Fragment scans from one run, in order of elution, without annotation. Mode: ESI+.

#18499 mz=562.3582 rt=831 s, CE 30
strong (>30%): 86.4396 88.1119 368.4592 549.2695

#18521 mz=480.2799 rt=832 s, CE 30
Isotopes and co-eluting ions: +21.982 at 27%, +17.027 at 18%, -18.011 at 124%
strong (>30%): 88.1120 94.9999 109.9248 113.0711 155.1090 258.7207 306.9875 325.0947

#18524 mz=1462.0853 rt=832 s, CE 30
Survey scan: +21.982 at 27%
strong (>30%): 577.5189 603.5342
medium (5-30%): 265.2535 578.5198 604.5386
weak (<5%): 308.2959 577.6349

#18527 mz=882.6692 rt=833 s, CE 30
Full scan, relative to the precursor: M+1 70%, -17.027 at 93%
strong (>30%): 184.0731
medium (5-30%): 250.5509 681.7654

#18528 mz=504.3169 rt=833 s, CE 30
strong (>30%): 59.0603 61.0232 88.1122 123.0812 211.1312 405.1814

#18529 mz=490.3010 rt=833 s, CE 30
strong (>30%): 58.0517 59.0604 88.1121 92.0293 154.1480 363.1787 417.8778

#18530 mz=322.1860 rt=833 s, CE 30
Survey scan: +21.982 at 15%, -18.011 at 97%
strong (>30%): 59.9106 200.6168 237.1777 284.9533

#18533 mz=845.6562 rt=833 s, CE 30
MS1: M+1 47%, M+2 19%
strong (>30%): 102.1279 184.0731
medium (5-30%): 146.9817 208.9676 626.6076 663.5334

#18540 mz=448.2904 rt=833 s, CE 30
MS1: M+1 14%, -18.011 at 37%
strong (>30%): 59.0603 88.1122
medium (5-30%): 57.0728 97.0646 103.1357 194.2292

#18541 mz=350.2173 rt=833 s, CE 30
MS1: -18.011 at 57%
strong (>30%): 52.6087 61.1797 62.1549 174.3341 341.8027

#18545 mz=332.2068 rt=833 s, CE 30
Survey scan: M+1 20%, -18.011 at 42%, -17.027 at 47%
strong (>30%): 67.1073 101.3712 110.4856 122.6609

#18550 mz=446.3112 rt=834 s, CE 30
strong (>30%): 70.3776 77.5118 88.1121 155.6052 162.1613 414.1115
medium (5-30%): 63.8599 76.4087 90.3238

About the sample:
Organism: Caenorhabditis elegans
MS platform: Thermo Orbitrap ID-X Tribrid
Method: positive mode lipidomics, C18
Genotype: osm-8(dr170) mutant
Material: whole worms (day 1 adults)
Medium: NGM plates with OP50, 51 mM NaCl
Time: day 1 adult
Run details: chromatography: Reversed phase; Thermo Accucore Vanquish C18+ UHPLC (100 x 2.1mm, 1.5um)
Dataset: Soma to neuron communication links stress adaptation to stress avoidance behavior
